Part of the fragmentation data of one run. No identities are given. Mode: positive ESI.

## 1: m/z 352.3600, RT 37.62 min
#1 335.4037 = 100
#2 323.3277 = 8
#3 318.7202 = 11
#4 307.3830 = 12
#5 299.3403 = 7
#6 297.3505 = 9
#7 295.1783 = 19
#8 294.3104 = 37
#9 264.2786 = 11
#10 236.2440 = 11
#11 221.2785 = 22
#12 220.0177 = 9
#13 211.1138 = 7
#14 209.1953 = 8
#15 165.1718 = 14
#16 132.1584 = 7
#17 123.1487 = 30

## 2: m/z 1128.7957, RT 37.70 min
#1 1112.0928 = 40
#2 1111.1359 = 6
#3 1110.0948 = 1
#4 901.9042 = 1
#5 885.8240 = 5
#6 857.8866 = 3
#7 735.7178 = 1
#8 691.5566 = 1
#9 673.7595 = 1
#10 645.7982 = 2
#11 619.6798 = 2
#12 559.8176 = 2
#13 531.6151 = 1
#14 515.6753 = 1
#15 513.5571 = 1
#16 497.5690 = 1
#17 487.4926 = 2
#18 431.5135 = 1
#19 403.4039 = 2
#20 387.4530 = 5
#21 271.2240 = 2
#22 255.9847 = 9
#23 255.3138 = 100
#24 227.2575 = 18

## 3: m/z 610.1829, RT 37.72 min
#1 489.0547 = 2
#2 486.4277 = 4
#3 418.9946 = 8
#4 415.0363 = 10
#5 400.9839 = 9
#6 373.0799 = 2
#7 359.0291 = 1
#8 355.0695 = 100
#9 344.9762 = 5
#10 339.0373 = 1
#11 299.0614 = 21
#12 285.0093 = 27
#13 281.0509 = 12
#14 266.9987 = 1
#15 239.0945 = 17
#16 225.0426 = 3
#17 221.0839 = 24
#18 167.0552 = 6
#19 149.0447 = 14
#20 146.9813 = 1

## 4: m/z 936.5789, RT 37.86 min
#1 919.9883 = 27
#2 919.0314 = 100
#3 918.3373 = 23
#4 904.9156 = 20
#5 901.4578 = 16
#6 900.5239 = 14
#7 888.0116 = 17
#8 880.5229 = 16
#9 878.7477 = 23
#10 877.9211 = 14
#11 876.9000 = 56
#12 874.2302 = 14
#13 865.3634 = 15
#14 863.0920 = 19
#15 855.8914 = 14
#16 851.4741 = 24
#17 849.6718 = 21
#18 848.6832 = 15
#19 835.6552 = 12
#20 833.7537 = 14
#21 832.9711 = 12
#22 823.9210 = 13
#23 819.6941 = 13
#24 817.5499 = 21
#25 796.5990 = 28
#26 794.8771 = 17
#27 789.8054 = 12
#28 775.7751 = 11
#29 757.3069 = 12
#30 754.8627 = 17
#31 754.1840 = 17
#32 673.9659 = 17
#33 670.9141 = 21
#34 669.7119 = 35
#35 654.5919 = 15
#36 611.6196 = 12

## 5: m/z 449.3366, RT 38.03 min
#1 433.2025 = 5
#2 432.4282 = 8
#3 431.5219 = 100
#4 429.9072 = 3
#5 421.7087 = 3
#6 417.6891 = 5
#7 408.4018 = 2
#8 407.4397 = 2
#9 405.7293 = 2
#10 403.6751 = 7
#11 391.7118 = 12
#12 389.4737 = 12
#13 388.8240 = 4
#14 372.3522 = 2
#15 371.3373 = 14
#16 370.3339 = 4
#17 365.4084 = 3
#18 363.8721 = 2
#19 357.4127 = 2
#20 349.0785 = 2
#21 347.2892 = 2
#22 249.1382 = 3
#23 239.2483 = 3
#24 163.1863 = 2

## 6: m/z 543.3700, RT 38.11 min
#1 526.6199 = 61
#2 525.7073 = 100
#3 524.8121 = 53
#4 511.5472 = 9
#5 507.5856 = 17
#6 506.7403 = 9
#7 501.5756 = 10
#8 499.6637 = 6
#9 498.7333 = 43
#10 497.7952 = 14
#11 496.8470 = 8
#12 491.5987 = 5
#13 488.5589 = 7
#14 486.6665 = 6
#15 484.7373 = 18
#16 483.3128 = 30
#17 481.5895 = 6
#18 480.6947 = 14
#19 479.8950 = 16
#20 471.7309 = 5
#21 471.0601 = 9
#22 469.4591 = 7
#23 466.6614 = 6
#24 460.3693 = 6
#25 455.6718 = 5
#26 446.4726 = 6
#27 444.6508 = 6
#28 441.5364 = 7
#29 425.4350 = 7
#30 412.1638 = 5
#31 400.6881 = 8
#32 395.7406 = 5
#33 357.3725 = 6
#34 337.3508 = 8
#35 323.6711 = 6
#36 270.7717 = 5

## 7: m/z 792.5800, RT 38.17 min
#1 775.7904 = 100
#2 774.8427 = 33
#3 758.8739 = 2
#4 733.7552 = 3
#5 715.8022 = 1
#6 651.6923 = 2
#7 607.7789 = 7
#8 606.7734 = 2
#9 593.6707 = 2
#10 575.6626 = 1
#11 531.4972 = 2
#12 487.5007 = 12
#13 457.4284 = 1
#14 456.3320 = 1
#15 455.1847 = 1
#16 443.4164 = 3
#17 430.4807 = 1
#18 429.4406 = 1
#19 425.5158 = 2
#20 399.4477 = 2
#21 359.4359 = 2

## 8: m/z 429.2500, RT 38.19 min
#1 429.2555 = 100
#2 411.3624 = 6
#3 393.3514 = 2
#4 383.3719 = 1
#5 373.1929 = 24
#6 359.0288 = 14
#7 355.3380 = 1
#8 354.3361 = 1
#9 341.0182 = 5
#10 318.9272 = 1
#11 317.1300 = 3
#12 309.2419 = 1
#13 303.1935 = 1
#14 300.3253 = 1
#15 225.0424 = 1
#16 215.1068 = 1
#17 208.9529 = 5
#18 177.1288 = 1
#19 175.1118 = 1
#20 167.0558 = 1
#21 159.1168 = 1
#22 151.1481 = 1
#23 149.0605 = 1
#24 149.0451 = 4
#25 135.0797 = 1
#26 123.1171 = 1
#27 109.1010 = 1
#28 98.9844 = 11
#29 97.1012 = 1
#30 95.0854 = 1

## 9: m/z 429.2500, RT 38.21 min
#1 410.6527 = 5
#2 401.4804 = 3
#3 399.4647 = 2
#4 385.2405 = 4
#5 383.4439 = 11
#6 374.1912 = 3
#7 373.4113 = 100
#8 359.4360 = 3
#9 354.7942 = 3
#10 344.9418 = 2
#11 341.8808 = 2
#12 341.2236 = 61
#13 331.4070 = 4
#14 325.2279 = 2
#15 320.0186 = 3
#16 319.0593 = 29
#17 302.6850 = 2
#18 229.2092 = 2
#19 209.0237 = 3
#20 189.2152 = 2
#21 165.1753 = 2
#22 135.1361 = 2

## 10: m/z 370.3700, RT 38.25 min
#1 360.1284 = 2
#2 353.0402 = 2
#3 352.3566 = 26
#4 341.7896 = 2
#5 340.3559 = 8
#6 329.0081 = 6
#7 328.0821 = 3
#8 324.3627 = 2
#9 312.1960 = 2
#10 310.9959 = 6
#11 310.3474 = 7
#12 304.7177 = 2
#13 301.7282 = 2
#14 296.3301 = 8
#15 295.0023 = 3
#16 284.2956 = 3
#17 270.3148 = 5
#18 268.9508 = 5
#19 258.2434 = 2
#20 195.0358 = 100
#21 192.8961 = 3
#22 159.0152 = 3
#23 116.9680 = 15
#24 104.0708 = 4

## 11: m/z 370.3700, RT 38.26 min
#1 353.3533 = 90
#2 350.6502 = 4
#3 336.1618 = 6
#4 334.6700 = 8
#5 333.2172 = 7
#6 329.0944 = 100
#7 327.6559 = 7
#8 325.3792 = 6
#9 323.7259 = 4
#10 313.3243 = 6
#11 312.1241 = 5
#12 311.2982 = 8
#13 308.3584 = 5
#14 295.2375 = 9
#15 239.2462 = 3
#16 195.2461 = 31
#17 164.9095 = 3
#18 113.1439 = 4

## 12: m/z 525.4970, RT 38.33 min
#1 506.5670 = 19
#2 502.8993 = 13
#3 496.9822 = 11
#4 484.8896 = 28
#5 477.8940 = 24
#6 465.1945 = 17
#7 459.8831 = 14
#8 457.5189 = 10
#9 417.9868 = 10
#10 355.9277 = 100
#11 350.9470 = 12
#12 332.9374 = 30
#13 331.9271 = 31
#14 324.3368 = 9
#15 314.9249 = 11
#16 313.9170 = 15
#17 297.2025 = 10
#18 296.3318 = 20
#19 292.2175 = 8
#20 286.8947 = 8
#21 272.9020 = 8
#22 268.3011 = 22
#23 259.7813 = 8
#24 255.1199 = 58
#25 236.2182 = 11
#26 197.1161 = 12
#27 109.1007 = 11

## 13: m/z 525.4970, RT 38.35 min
#1 517.2772 = 18
#2 510.5190 = 5
#3 509.2368 = 18
#4 508.5625 = 37
#5 507.6733 = 100
#6 506.9858 = 19
#7 493.5209 = 8
#8 490.6787 = 12
#9 482.4639 = 5
#10 481.5792 = 6
#11 480.6943 = 26
#12 479.7221 = 12
#13 477.6610 = 5
#14 476.7446 = 7
#15 469.4951 = 10
#16 468.5715 = 10
#17 467.5049 = 36
#18 465.4988 = 24
#19 453.7326 = 5
#20 451.3990 = 12
#21 447.5090 = 4
#22 440.3002 = 5
#23 438.6748 = 6
#24 437.3438 = 11
#25 435.4344 = 5
#26 425.4840 = 6
#27 423.4993 = 9
#28 412.7746 = 4
#29 403.4898 = 6
#30 391.3480 = 5
#31 385.1008 = 5
#32 371.4043 = 5
#33 299.3512 = 5
#34 296.2210 = 5
#35 256.2693 = 7
#36 255.3032 = 14

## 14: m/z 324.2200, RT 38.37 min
#1 307.3811 = 20
#2 296.2971 = 14
#3 280.0655 = 26
#4 279.0838 = 100
#5 267.2279 = 17
#6 252.2634 = 7
#7 239.2744 = 8
#8 213.1489 = 7
#9 191.0974 = 7
#10 166.1543 = 8
#11 151.0483 = 14
#12 137.1804 = 8

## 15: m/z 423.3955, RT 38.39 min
#1 414.1764 = 3
#2 406.6714 = 16
#3 395.7019 = 4
#4 381.4212 = 3
#5 368.3690 = 8
#6 367.4531 = 100
#7 365.4168 = 6
#8 364.2917 = 6
#9 363.4442 = 16
#10 359.6833 = 4
#11 338.3141 = 3
#12 289.8262 = 3
#13 265.3227 = 6
#14 251.2966 = 5
#15 233.2429 = 3
#16 195.2302 = 4
#17 151.1761 = 11
#18 139.1704 = 6
#19 137.1570 = 15
#20 123.0950 = 10
#21 111.0825 = 7

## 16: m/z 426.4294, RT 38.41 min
#1 409.4553 = 100
#2 408.4911 = 78
#3 399.3382 = 2
#4 392.6722 = 3
#5 385.3132 = 3
#6 372.0570 = 2
#7 371.2742 = 3
#8 370.3939 = 25
#9 366.4508 = 25
#10 363.2623 = 3
#11 343.3144 = 2
#12 342.2381 = 3
#13 338.7418 = 3
#14 337.4016 = 2
#15 328.3894 = 8
#16 324.2454 = 4
#17 311.2893 = 3
#18 301.2688 = 5
#19 288.2887 = 2
#20 241.1337 = 2
#21 207.2204 = 3
#22 183.1897 = 9
#23 127.1433 = 9
#24 109.1173 = 3

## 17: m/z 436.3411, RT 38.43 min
#1 419.5094 = 7
#2 418.4793 = 30
#3 400.7155 = 1
#4 394.7718 = 1
#5 393.0292 = 2
#6 392.2464 = 2
#7 391.4199 = 100
#8 390.6861 = 10
#9 389.4355 = 3
#10 380.4336 = 3
#11 376.4315 = 2
#12 373.4216 = 1
#13 338.3769 = 1
#14 325.1467 = 3
#15 323.2456 = 2
#16 293.3627 = 2
#17 225.2181 = 1
#18 212.8091 = 1
#19 123.1015 = 1

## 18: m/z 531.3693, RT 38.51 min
#1 522.8756 = 9
#2 514.3660 = 28
#3 513.5639 = 100
#4 512.8353 = 28
#5 509.0799 = 5
#6 499.4701 = 8
#7 496.2802 = 12
#8 495.5786 = 14
#9 488.9374 = 5
#10 487.4609 = 6
#11 486.4553 = 14
#12 485.5182 = 19
#13 475.4760 = 20
#14 473.5546 = 26
#15 472.3437 = 5
#16 471.4250 = 22
#17 455.7427 = 5
#18 446.4146 = 4
#19 445.4927 = 6
#20 443.3119 = 5
#21 435.8513 = 5
#22 431.1843 = 4
#23 418.4893 = 6
#24 417.5101 = 4
#25 414.4407 = 7
#26 391.0970 = 6
#27 389.2730 = 4
#28 371.3191 = 4
#29 359.4016 = 5
#30 345.3308 = 6
#31 277.2788 = 4
#32 273.3037 = 5
#33 247.2129 = 4
#34 209.2414 = 6
#35 151.0572 = 6
#36 139.0758 = 4

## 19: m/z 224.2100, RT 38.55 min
#1 208.1462 = 3
#2 206.2540 = 14
#3 195.0834 = 1
#4 182.9798 = 1
#5 182.2124 = 7
#6 178.1282 = 2
#7 167.2136 = 25
#8 165.1943 = 4
#9 164.1828 = 9
#10 153.0137 = 14
#11 152.1712 = 100
#12 139.8292 = 2
#13 138.8775 = 4
#14 138.1379 = 74
#15 126.1671 = 1
#16 124.1577 = 76
#17 110.0935 = 19
#18 99.0692 = 2

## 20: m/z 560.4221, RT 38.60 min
#1 551.2883 = 6
#2 543.5461 = 16
#3 542.6048 = 42
#4 541.6541 = 24
#5 540.3656 = 3
#6 537.6188 = 5
#7 536.4081 = 5
#8 530.2645 = 3
#9 525.6179 = 5
#10 517.5513 = 5
#11 516.5024 = 7
#12 515.5297 = 82
#13 513.6104 = 4
#14 504.5703 = 3
#15 503.5411 = 3
#16 502.6629 = 16
#17 501.4037 = 3
#18 500.0778 = 5
#19 498.4626 = 5
#20 497.5636 = 2
#21 488.3559 = 3
#22 475.5227 = 3
#23 474.7259 = 7
#24 473.4618 = 100
#25 460.4704 = 5
#26 447.8271 = 3
#27 443.4056 = 5
#28 441.3993 = 8
#29 433.7268 = 3
#30 417.4389 = 4
#31 345.9851 = 3
#32 253.2880 = 3
#33 250.1418 = 5
#34 224.2327 = 3
#35 223.2558 = 7
#36 222.2572 = 8

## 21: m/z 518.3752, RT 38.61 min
#1 473.3175 = 53
#2 417.2551 = 100
#3 361.1925 = 65
#4 305.1297 = 2

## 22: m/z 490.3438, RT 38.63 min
#1 481.8217 = 19
#2 475.8055 = 3
#3 473.5671 = 100
#4 471.6998 = 26
#5 463.4598 = 5
#6 460.4771 = 6
#7 458.7355 = 10
#8 456.3700 = 10
#9 455.3838 = 9
#10 447.7917 = 8
#11 445.3717 = 17
#12 433.6537 = 4
#13 432.9579 = 20
#14 431.7696 = 6
#15 430.6703 = 12
#16 421.7170 = 4
#17 417.8673 = 6
#18 414.8725 = 4
#19 393.3530 = 6
#20 389.2486 = 4
#21 386.3820 = 4
#22 382.2777 = 4
#23 367.4202 = 6
#24 351.2719 = 5
#25 349.3152 = 7
#26 339.1945 = 6
#27 338.3894 = 5
#28 287.1867 = 3
#29 196.1764 = 6
#30 151.0872 = 4
#31 121.1567 = 4
#32 99.0338 = 4

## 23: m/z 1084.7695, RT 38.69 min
#1 1068.0059 = 26
#2 1066.7861 = 2
#3 841.7224 = 2
#4 813.6455 = 2
#5 663.6402 = 1
#6 647.7048 = 1
#7 619.6193 = 1
#8 603.6284 = 2
#9 559.5144 = 2
#10 531.4724 = 2
#11 515.5959 = 1
#12 513.4261 = 1
#13 487.4540 = 2
#14 469.5072 = 1
#15 387.3699 = 3
#16 359.4042 = 3
#17 331.2987 = 1
#18 299.3099 = 3
#19 271.2642 = 2
#20 255.9745 = 2
#21 255.2831 = 100
#22 228.0649 = 2
#23 227.2170 = 40

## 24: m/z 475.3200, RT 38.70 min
#1 419.2652 = 8
#2 363.1989 = 100
#3 362.1963 = 59
#4 361.1923 = 14
#5 307.1354 = 26
#6 306.1333 = 33
#7 305.1296 = 13
#8 266.1346 = 4
#9 250.0701 = 5
#10 243.1764 = 3
#11 241.2135 = 3
#12 220.0721 = 3
#13 146.0080 = 4
#14 100.0968 = 3

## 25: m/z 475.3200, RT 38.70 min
#1 420.2211 = 3
#2 419.4046 = 100
#3 418.4147 = 81
#4 417.4530 = 14
#5 363.3773 = 5
#6 362.3418 = 8
#7 361.3442 = 2

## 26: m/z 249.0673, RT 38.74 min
#1 232.2234 = 10
#2 228.9454 = 4
#3 221.0753 = 10
#4 216.1650 = 4
#5 204.1857 = 7
#6 203.2273 = 18
#7 193.0714 = 7
#8 192.0360 = 11
#9 191.1602 = 30
#10 189.0539 = 12
#11 176.9341 = 4
#12 120.9534 = 12
#13 118.8558 = 14
#14 118.1514 = 100
#15 95.1201 = 3
#16 51.9555 = 8

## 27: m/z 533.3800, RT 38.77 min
#1 524.8751 = 2
#2 516.5366 = 9
#3 515.6261 = 42
#4 514.6558 = 8
#5 504.9101 = 2
#6 501.7727 = 2
#7 500.9384 = 1
#8 497.6847 = 3
#9 489.5771 = 2
#10 488.5938 = 1
#11 487.6624 = 2
#12 486.7611 = 1
#13 476.7904 = 6
#14 474.5675 = 100
#15 473.5339 = 96
#16 471.6537 = 3
#17 470.7891 = 1
#18 459.7607 = 7
#19 457.4740 = 2
#20 453.3892 = 1
#21 448.3864 = 2
#22 441.6943 = 1
#23 437.5255 = 1
#24 429.9928 = 1
#25 411.6906 = 1
#26 391.3910 = 1
#27 347.4057 = 1
#28 265.3351 = 1
#29 218.1779 = 2
#30 210.2539 = 6
#31 209.1731 = 2
#32 206.2242 = 1
#33 197.2063 = 2
#34 169.2166 = 1

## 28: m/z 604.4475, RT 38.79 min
#1 595.6239 = 6
#2 587.6219 = 36
#3 586.7405 = 36
#4 585.7477 = 9
#5 572.8307 = 4
#6 570.0115 = 5
#7 568.5853 = 16
#8 562.6276 = 3
#9 559.6803 = 16
#10 548.8006 = 4
#11 546.6790 = 11
#12 545.7217 = 7
#13 544.7385 = 5
#14 543.0091 = 4
#15 541.5786 = 8
#16 529.7811 = 3
#17 528.6094 = 4
#18 519.5871 = 5
#19 517.6773 = 5
#20 515.7350 = 3
#21 514.5942 = 3
#22 506.5997 = 4
#23 495.5765 = 3
#24 493.4994 = 4
#25 492.6029 = 24
#26 489.4884 = 3
#27 483.5089 = 5
#28 474.5143 = 10
#29 473.5757 = 17
#30 458.6957 = 4
#31 449.1792 = 3
#32 427.1136 = 3
#33 348.7709 = 3
#34 321.3683 = 9
#35 156.1723 = 3
#36 132.1571 = 100

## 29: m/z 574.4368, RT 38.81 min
#1 566.7828 = 3
#2 565.5344 = 6
#3 557.4728 = 10
#4 556.6031 = 30
#5 555.6992 = 10
#6 541.7081 = 3
#7 539.2473 = 9
#8 537.7367 = 3
#9 530.4760 = 3
#10 529.5433 = 18
#11 523.9954 = 3
#12 518.6114 = 9
#13 517.4881 = 11
#14 516.5309 = 19
#15 515.6177 = 9
#16 513.7480 = 3
#17 511.7121 = 6
#18 504.5105 = 2
#19 502.7387 = 7
#20 499.5967 = 4
#21 498.6708 = 2
#22 489.5084 = 3
#23 476.4426 = 4
#24 475.5019 = 61
#25 474.5114 = 100
#26 473.4927 = 67
#27 462.3770 = 3
#28 461.5077 = 2
#29 441.6728 = 2
#30 410.4188 = 2
#31 383.4192 = 2
#32 338.4084 = 5
#33 262.2556 = 2
#34 228.2197 = 6
#35 227.1988 = 12
#36 189.1719 = 3

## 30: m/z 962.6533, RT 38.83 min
#1 946.0343 = 50
#2 944.7372 = 100
#3 935.4071 = 9
#4 931.8113 = 10
#5 931.1265 = 16
#6 927.8246 = 12
#7 926.8390 = 26
#8 925.7526 = 10
#9 919.6041 = 14
#10 918.5647 = 12
#11 904.0721 = 21
#12 902.6881 = 29
#13 887.1508 = 24
#14 877.6567 = 33
#15 875.7670 = 13
#16 854.2378 = 10
#17 851.7444 = 29
#18 850.8950 = 9
#19 843.8141 = 10
#20 841.6454 = 20
#21 836.6193 = 17
#22 790.8555 = 11
#23 776.9026 = 12
#24 768.8016 = 11
#25 734.7986 = 9
#26 699.8562 = 23
#27 685.5051 = 10
#28 680.4127 = 16
#29 671.6523 = 10
#30 650.8330 = 12
#31 589.6289 = 12
#32 588.4657 = 9
#33 550.3082 = 10
#34 535.6376 = 12
#35 534.4104 = 9
#36 409.3718 = 11

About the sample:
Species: Homo sapiens
Acquired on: LTQ Orbitrap Velos
Method: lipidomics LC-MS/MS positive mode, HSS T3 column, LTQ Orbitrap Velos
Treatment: icMERS-CoV infection
Material: primary human airway epithelial cells
Time: 12 h
Study: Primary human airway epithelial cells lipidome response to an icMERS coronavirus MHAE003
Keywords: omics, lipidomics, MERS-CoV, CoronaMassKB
